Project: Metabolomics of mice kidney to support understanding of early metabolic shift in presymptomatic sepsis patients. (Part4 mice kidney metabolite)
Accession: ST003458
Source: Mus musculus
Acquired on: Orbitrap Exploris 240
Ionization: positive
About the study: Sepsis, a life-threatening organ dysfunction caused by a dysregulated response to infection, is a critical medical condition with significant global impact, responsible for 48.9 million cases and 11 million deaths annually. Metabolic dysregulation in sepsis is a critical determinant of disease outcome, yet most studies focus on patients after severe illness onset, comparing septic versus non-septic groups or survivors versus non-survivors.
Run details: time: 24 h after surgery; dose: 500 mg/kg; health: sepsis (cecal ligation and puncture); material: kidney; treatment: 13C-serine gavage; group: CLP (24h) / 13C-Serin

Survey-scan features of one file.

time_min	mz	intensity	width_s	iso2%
1.35	286.961	7.0e5	3	-
1.35	612.007	4.2e5	3	-
1.35	169.026	2.9e5	3	-
1.35	258.966	2.1e5	3	-
1.35	285.953	1.5e5	3	-
1.36	262.140	1.0e6	3	-
1.36	319.161	7.9e5	3	-
1.36	319.198	3.3e5	3	-
1.36	220.082	1.4e5	4	-
1.37	69.033	3.6e5	4	-
1.37	276.167	3.4e5	2	-
1.37	192.980	3.3e5	3	-
1.37	144.102	2.3e5	3	-
1.38	291.130	4.4e5	3	-
1.38	288.248	3.9e5	3	-
1.38	113.060	2.7e5	12	-
1.38	115.038	1.6e5	7	-
1.39	69.137	1.1e6	3	-
1.39	172.166	1.0e6	3	-
1.39	111.148	6.0e5	3	-
1.39	191.103	3.3e5	3	-
1.39	114.055	2.6e5	6	-
1.39	275.135	2.5e5	3	-
1.39	279.191	2.2e5	3	-
1.39	68.129	1.8e5	3	-
1.39	66.116	1.6e5	3	-
1.40	85.028	9.4e5	4	-
1.40	203.086	7.9e5	5	-
1.40	163.110	7.3e5	3	-
1.40	88.076	3.1e5	7	-
1.40	129.066	2.4e5	4	-
1.40	66.115	1.5e5	3	-
1.41	188.176	4.7e5	3	-
1.41	263.087	1.8e5	2	-
1.43	247.042	7.6e5	3	-
1.43	69.045	7.0e5	5	-
1.43	263.016	1.9e5	2	-
1.44	89.964	5.2e5	19	-
1.44	76.076	4.0e5	2	-
1.44	235.092	3.0e5	3	-
1.44	224.076	2.0e5	3	-
1.44	242.087	1.9e5	4	-
1.45	114.091	4.2e5	4	-
1.45	304.161	2.3e5	4	-
1.45	233.149	1.6e5	2	-
1.46	204.087	1.2e6	5	-
1.46	244.079	8.9e5	5	-
1.46	222.097	6.7e5	4	-
1.46	186.076	6.7e5	6	-
1.46	260.053	2.1e5	4	-
1.46	278.128	1.9e5	3	-
1.46	221.113	1.7e5	2	-
1.46	252.144	1.4e5	3	-
1.47	215.995	9.3e5	3	-
1.47	399.108	7.8e5	2	-
1.47	285.053	5.8e5	2	-
1.47	138.052	4.2e5	2	-
1.47	161.092	3.7e5	3	-
1.47	231.134	3.1e5	3	-
1.47	162.076	1.7e5	3	-
1.48	168.066	1.6e5	5	-
1.49	137.071	1.2e6	3	-
1.49	73.969	3.8e5	31	-
1.49	120.066	2.8e5	3	-
1.50	189.135	1.4e6	3	-
1.50	168.087	1.1e6	3	-
1.50	150.076	6.1e5	3	-
1.50	247.042	3.3e5	4	-
1.50	250.985	1.5e5	3	-
1.52	176.128	1.2e6	3	-
1.52	69.045	5.4e5	3	-
1.53	154.059	1.4e5	4	-
1.54	192.123	2.5e5	3	-
1.54	227.126	1.6e5	3	-
1.55	117.959	1.4e6	8	-
1.55	246.181	1.1e6	2	-
1.55	133.074	1.1e6	3	-
1.55	219.098	7.3e5	2	-
1.55	134.027	5.8e5	2	-
1.55	191.103	5.4e5	2	-
1.55	162.956	5.1e5	3	-
1.55	308.134	5.0e5	2	-
1.55	259.140	4.2e5	2	-
1.55	218.150	4.1e5	2	-
1.55	347.229	3.6e5	2	-
1.55	147.076	3.3e5	3	-
1.55	232.001	2.5e5	3	-
1.55	190.119	2.4e5	2	-
1.55	163.940	2.3e5	3	-
1.55	87.044	2.1e5	3	-
1.55	134.961	2.0e5	6	-
1.55	204.123	2.0e5	3	-
1.55	201.632	1.8e5	3	-
1.55	305.146	1.8e5	3	-
1.55	88.022	1.7e5	3	-
1.55	296.134	1.7e5	4	-
1.55	252.144	1.7e5	4	-
1.55	218.113	1.5e5	6	-
1.55	187.071	1.5e5	4	-
1.55	173.092	1.4e5	3	-
1.56	201.087	5.1e5	3	-
1.56	249.108	3.6e5	3	-
1.56	80.049	2.9e5	12	-
1.56	172.992	2.1e5	25	-
1.56	148.060	2.0e5	3	-
1.56	276.119	1.7e5	3	-
1.57	90.055	1.0e6	3	-
1.57	546.203	1.4e5	7	-
1.59	102.091	9.5e5	3	-
1.59	152.071	7.0e5	3	-
1.59	255.145	2.4e5	3	-
1.59	210.061	2.0e5	3	-
1.59	292.103	1.4e5	3	-
1.60	225.123	4.2e5	3	-
1.60	247.042	2.1e5	9	-
1.60	224.076	1.6e5	10	-
1.61	186.106	1.1e6	4	4
1.62	102.091	5.2e5	4	-
1.62	277.103	3.6e5	4	-
1.62	80.049	3.1e5	4	-
1.62	259.093	2.7e5	4	-
1.62	292.018	1.7e5	4	-
1.62	521.106	1.6e5	3	-
1.63	99.044	1.9e5	7	-
1.63	117.055	1.9e5	6	-
1.65	161.092	8.0e5	3	-
1.65	144.065	6.4e5	3	-
1.65	116.107	1.9e5	4	-
1.66	175.108	3.7e5	4	-
1.66	217.118	2.6e5	4	-
1.67	89.964	5.8e5	14	-
1.67	73.969	2.4e5	5	-
1.67	288.228	1.6e5	4	-
1.67	217.068	1.6e5	4	-
1.68	113.060	1.6e5	35	-
1.70	303.166	1.4e5	4	-
1.73	80.049	6.1e5	7	-
1.73	141.066	5.3e5	4	-
1.73	248.113	2.2e5	4	-
1.73	189.123	2.1e5	4	-
1.76	117.959	1.4e6	11	-
1.76	73.969	3.1e5	3	-
1.76	204.147	3.1e5	4	-
1.76	302.067	2.7e5	4	-
1.76	127.073	2.3e5	4	-
1.77	176.139	1.3e6	3	-
1.77	281.107	1.1e6	3	-
1.77	117.066	5.2e5	3	-
1.77	144.048	1.9e5	3	-
1.78	187.108	9.9e5	4	-
1.78	171.076	2.8e5	4	-
1.78	179.128	1.8e5	15	-
1.78	357.250	1.6e5	18	-
1.79	89.964	5.0e5	5	-
1.79	232.129	3.3e5	4	-
1.79	317.193	2.8e5	4	-
1.79	140.071	1.9e5	3	-
1.79	173.092	1.9e5	4	-
1.80	360.224	4.6e5	3	-
1.80	278.117	3.9e5	3	-
1.80	375.710	3.2e5	3	-
1.81	399.145	5.4e5	3	-
1.81	324.059	4.9e5	4	-
1.83	255.098	8.3e5	4	-
1.83	123.055	6.4e5	4	-
1.83	289.085	4.3e5	2	-
1.83	405.156	4.1e5	3	-
1.83	253.130	3.8e5	3	-
1.83	406.163	3.6e5	2	-
1.83	301.151	1.4e5	3	-
1.84	160.133	8.2e5	3	-
1.84	218.011	6.1e5	4	8
1.84	73.969	2.9e5	5	-
1.85	278.153	5.4e5	3	-
1.85	177.087	4.0e5	3	-
1.87	117.959	1.2e6	6	-
1.87	144.048	7.6e5	3	-
1.87	104.071	2.5e5	3	-
1.87	181.120	1.7e5	3	-
1.87	347.204	1.5e5	2	-
1.88	222.113	1.0e6	6	5
1.88	256.275	6.7e5	2	-
1.88	140.143	3.5e5	3	-
1.88	167.091	3.0e5	18	-
1.88	289.187	2.7e5	3	-
1.88	358.113	2.5e5	3	-
1.88	173.165	2.3e5	2	-
1.88	374.215	1.9e5	3	-
1.88	395.411	1.9e5	2	-
1.88	282.290	1.7e5	2	-
1.90	74.096	2.8e5	20	-
1.90	245.113	1.8e5	3	-
1.91	246.156	6.8e5	3	-
1.91	134.081	6.3e5	4	-
1.91	340.656	2.3e5	3	-
1.91	185.128	1.5e5	8	-
1.92	118.123	2.7e5	3	-
1.92	276.155	1.6e5	3	-
1.93	116.071	1.1e6	4	-
1.93	130.050	8.9e5	3	-
